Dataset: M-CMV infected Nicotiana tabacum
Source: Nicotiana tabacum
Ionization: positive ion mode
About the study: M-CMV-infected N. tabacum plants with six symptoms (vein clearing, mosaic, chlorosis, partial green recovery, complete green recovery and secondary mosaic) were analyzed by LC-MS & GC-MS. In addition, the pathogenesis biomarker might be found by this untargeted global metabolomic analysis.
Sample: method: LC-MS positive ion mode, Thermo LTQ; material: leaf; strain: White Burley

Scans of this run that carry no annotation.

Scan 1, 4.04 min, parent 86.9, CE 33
strong (>30%): 86.8
weak (<5%): 69.0

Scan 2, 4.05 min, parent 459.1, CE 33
strong (>30%): 193.1 211.0
medium (5-30%): 135.0 175.2 423.4 441.2
weak (<5%): 133.0 137.1 186.9 231.0 249.0 379.2 397.1 405.3 422.8 440.5

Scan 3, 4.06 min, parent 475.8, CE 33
strong (>30%): 314.4 458.3 459.3
medium (5-30%): 198.2 216.0 301.3 313.8 344.5 347.1 360.4 414.5 417.4 429.0 430.3 431.2 432.2 442.7 443.7 456.4 457.3 460.7 465.4

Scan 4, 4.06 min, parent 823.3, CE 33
strong (>30%): 538.2 627.3 659.4 660.4 700.1 791.3 805.4
medium (5-30%): 506.3 611.6 628.3 629.3 642.7 643.5 661.5 668.4 773.4 789.1 790.3 803.6
weak (<5%): 303.4 641.4 683.5

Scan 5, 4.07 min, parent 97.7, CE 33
strong (>30%): 98.0
weak (<5%): 69.0 69.9 79.0

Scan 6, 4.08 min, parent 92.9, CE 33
strong (>30%): 92.8
weak (<5%): 60.8 64.1 75.0 76.9

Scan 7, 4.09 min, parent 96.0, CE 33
strong (>30%): 94.9 95.8

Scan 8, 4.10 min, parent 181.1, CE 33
strong (>30%): 163.1
medium (5-30%): 133.0 134.1 135.0
weak (<5%): 125.1 149.0 161.0

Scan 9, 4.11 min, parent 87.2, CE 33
strong (>30%): 86.9
weak (<5%): 69.0

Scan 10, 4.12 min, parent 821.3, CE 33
strong (>30%): 627.4 659.3
medium (5-30%): 583.5 641.4 789.3 803.4
weak (<5%): 285.3 303.3 476.2 494.4 599.4

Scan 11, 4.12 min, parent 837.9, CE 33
strong (>30%): 714.5 805.3 819.4
medium (5-30%): 643.4 657.3 675.1 676.3 682.6 713.2 755.2 791.7 804.7 810.1 818.7
weak (<5%): 357.2 673.7 760.5 789.7 793.1 801.6 813.3 820.5

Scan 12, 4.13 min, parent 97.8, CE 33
strong (>30%): 97.8
weak (<5%): 56.0 68.9 69.9 78.9 81.0

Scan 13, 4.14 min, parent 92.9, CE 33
strong (>30%): 92.9
weak (<5%): 74.0

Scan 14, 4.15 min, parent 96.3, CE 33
strong (>30%): 94.9 95.7

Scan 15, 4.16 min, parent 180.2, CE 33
strong (>30%): 132.9 134.0 162.9
medium (5-30%): 131.9 135.0 160.9 162.2
weak (<5%): 137.1 146.9 147.9 150.9 152.1 180.1

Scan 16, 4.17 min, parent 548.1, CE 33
strong (>30%): 531.2
weak (<5%): 369.3 414.2

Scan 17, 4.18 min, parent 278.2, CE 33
strong (>30%): 233.1
medium (5-30%): 90.9 104.9 116.9 155.0 191.1 234.1
weak (<5%): 83.9 106.1 118.1 141.0 156.2 179.1 192.2 205.0 207.1 218.3

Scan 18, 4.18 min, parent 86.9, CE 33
strong (>30%): 86.9
weak (<5%): 69.0

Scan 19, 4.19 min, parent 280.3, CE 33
strong (>30%): 234.1
medium (5-30%): 90.8 91.9 104.9 105.9 117.0 118.0 149.0 156.0 192.0 205.0 233.1 235.1
weak (<5%): 155.1 179.1 180.0 191.1 193.2 204.3 206.1 219.2 223.1

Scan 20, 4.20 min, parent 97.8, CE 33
strong (>30%): 97.8
weak (<5%): 54.9 69.0 69.9

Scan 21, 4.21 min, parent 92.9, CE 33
strong (>30%): 93.0
weak (<5%): 61.1 74.1

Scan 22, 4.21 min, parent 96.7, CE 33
strong (>30%): 96.9
weak (<5%): 94.9

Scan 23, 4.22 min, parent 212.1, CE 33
strong (>30%): 194.9

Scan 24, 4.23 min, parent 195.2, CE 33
strong (>30%): 133.9
medium (5-30%): 133.1 135.0

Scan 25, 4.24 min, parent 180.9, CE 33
strong (>30%): 133.0 133.9 163.0
medium (5-30%): 132.1 135.0 162.1
weak (<5%): 148.1 149.0 160.8 163.9

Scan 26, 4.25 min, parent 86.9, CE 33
strong (>30%): 86.9
weak (<5%): 69.0

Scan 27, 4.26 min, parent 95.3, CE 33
strong (>30%): 66.9

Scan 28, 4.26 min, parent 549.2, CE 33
strong (>30%): 190.0 351.9
medium (5-30%): 172.1 174.1 532.2
weak (<5%): 350.4 353.0 531.1

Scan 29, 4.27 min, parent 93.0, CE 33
strong (>30%): 93.1
weak (<5%): 60.9

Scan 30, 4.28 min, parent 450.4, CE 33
strong (>30%): 433.3

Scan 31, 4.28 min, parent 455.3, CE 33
strong (>30%): 327.3 411.4
medium (5-30%): 239.1 257.3 293.2 309.2 311.2 328.4 367.4 385.3 412.6 423.2 436.4 437.3 438.3
weak (<5%): 199.1 301.3 368.9 400.5 418.5 424.3 435.1

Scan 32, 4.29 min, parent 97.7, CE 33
strong (>30%): 97.9
weak (<5%): 54.9 69.0

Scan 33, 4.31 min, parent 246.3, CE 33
strong (>30%): 228.3
medium (5-30%): 87.9 101.9 105.9 202.2 229.4

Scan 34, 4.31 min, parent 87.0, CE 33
strong (>30%): 86.8
weak (<5%): 69.0

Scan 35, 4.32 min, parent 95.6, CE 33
strong (>30%): 94.9 95.9

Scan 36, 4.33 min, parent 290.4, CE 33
strong (>30%): 228.2
medium (5-30%): 229.2 272.3
weak (<5%): 273.3

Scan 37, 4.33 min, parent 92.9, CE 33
strong (>30%): 92.8
weak (<5%): 60.9 74.0 75.0

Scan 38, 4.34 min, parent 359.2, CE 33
strong (>30%): 313.3
medium (5-30%): 312.5 316.5 317.4
weak (<5%): 314.3 315.6 318.3

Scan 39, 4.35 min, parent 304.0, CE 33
strong (>30%): 286.3 287.0
medium (5-30%): 134.0 134.9 136.0 199.0 285.2
weak (<5%): 110.9 257.1 269.3 270.9 272.0 275.2

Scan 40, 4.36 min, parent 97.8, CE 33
strong (>30%): 97.9
weak (<5%): 69.0 94.9

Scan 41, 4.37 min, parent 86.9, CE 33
strong (>30%): 86.9
weak (<5%): 68.9

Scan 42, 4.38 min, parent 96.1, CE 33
strong (>30%): 94.9 95.8

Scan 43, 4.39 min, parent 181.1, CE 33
strong (>30%): 133.0 134.0 163.0
medium (5-30%): 135.0 148.9
weak (<5%): 106.9 131.9 136.0 145.1 148.0 153.1 161.0 162.0 164.1

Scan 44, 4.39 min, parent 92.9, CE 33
strong (>30%): 93.1
weak (<5%): 60.9

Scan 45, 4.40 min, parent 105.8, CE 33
strong (>30%): 106.0
weak (<5%): 59.1 59.9 72.9 86.9 88.0 89.0

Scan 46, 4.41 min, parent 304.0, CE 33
strong (>30%): 287.0
medium (5-30%): 199.1 285.3 286.4
weak (<5%): 110.9 255.1 258.1 269.2 271.1 272.0 284.3

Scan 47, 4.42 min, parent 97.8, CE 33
strong (>30%): 97.8
weak (<5%): 54.9 68.9 94.9

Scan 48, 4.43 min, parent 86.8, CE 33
strong (>30%): 86.9
weak (<5%): 59.0

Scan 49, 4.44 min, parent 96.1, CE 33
strong (>30%): 95.0 95.9

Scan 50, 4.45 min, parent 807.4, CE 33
strong (>30%): 775.5
medium (5-30%): 613.4 645.4 684.3
weak (<5%): 490.4 522.3 652.3 757.4 776.5

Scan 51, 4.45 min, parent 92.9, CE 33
strong (>30%): 92.8
weak (<5%): 63.8 74.8

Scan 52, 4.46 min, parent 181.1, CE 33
strong (>30%): 133.0 134.0 163.1
medium (5-30%): 135.1 148.9 162.2
weak (<5%): 132.0 136.0 152.1 153.0 161.0 164.2

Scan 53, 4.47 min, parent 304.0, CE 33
strong (>30%): 286.9
medium (5-30%): 199.0 285.2 286.3
weak (<5%): 111.0 124.0 257.1 271.2

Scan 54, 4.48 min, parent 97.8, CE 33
strong (>30%): 97.9
weak (<5%): 54.9 68.9 94.9

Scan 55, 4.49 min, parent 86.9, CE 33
strong (>30%): 86.9
weak (<5%): 69.0

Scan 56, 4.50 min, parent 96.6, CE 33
strong (>30%): 96.8
weak (<5%): 54.9 68.9 79.0

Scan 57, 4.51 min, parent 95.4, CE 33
strong (>30%): 94.9 95.8
medium (5-30%): 93.9

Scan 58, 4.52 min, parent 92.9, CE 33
strong (>30%): 93.0
weak (<5%): 60.9 74.9

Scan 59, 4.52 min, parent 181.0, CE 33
strong (>30%): 132.9 134.0
medium (5-30%): 135.0 162.2 163.0
weak (<5%): 149.0 161.1 164.1 179.2

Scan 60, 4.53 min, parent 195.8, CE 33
strong (>30%): 163.2 164.0
medium (5-30%): 177.0 178.0
weak (<5%): 134.0 135.2 148.8 150.0 167.0 168.0 179.0 181.0 181.8

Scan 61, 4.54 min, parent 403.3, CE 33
strong (>30%): 234.1 357.3 385.4
medium (5-30%): 190.1 208.1 216.1 235.1 313.1 356.4 358.5 359.3 384.4 386.3
weak (<5%): 191.2 217.2 233.1 312.4 314.3 339.2 340.3 360.4

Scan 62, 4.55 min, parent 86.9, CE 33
strong (>30%): 86.0 87.0

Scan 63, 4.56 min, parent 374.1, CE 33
strong (>30%): 357.0
medium (5-30%): 235.1 253.2 339.0
weak (<5%): 217.2
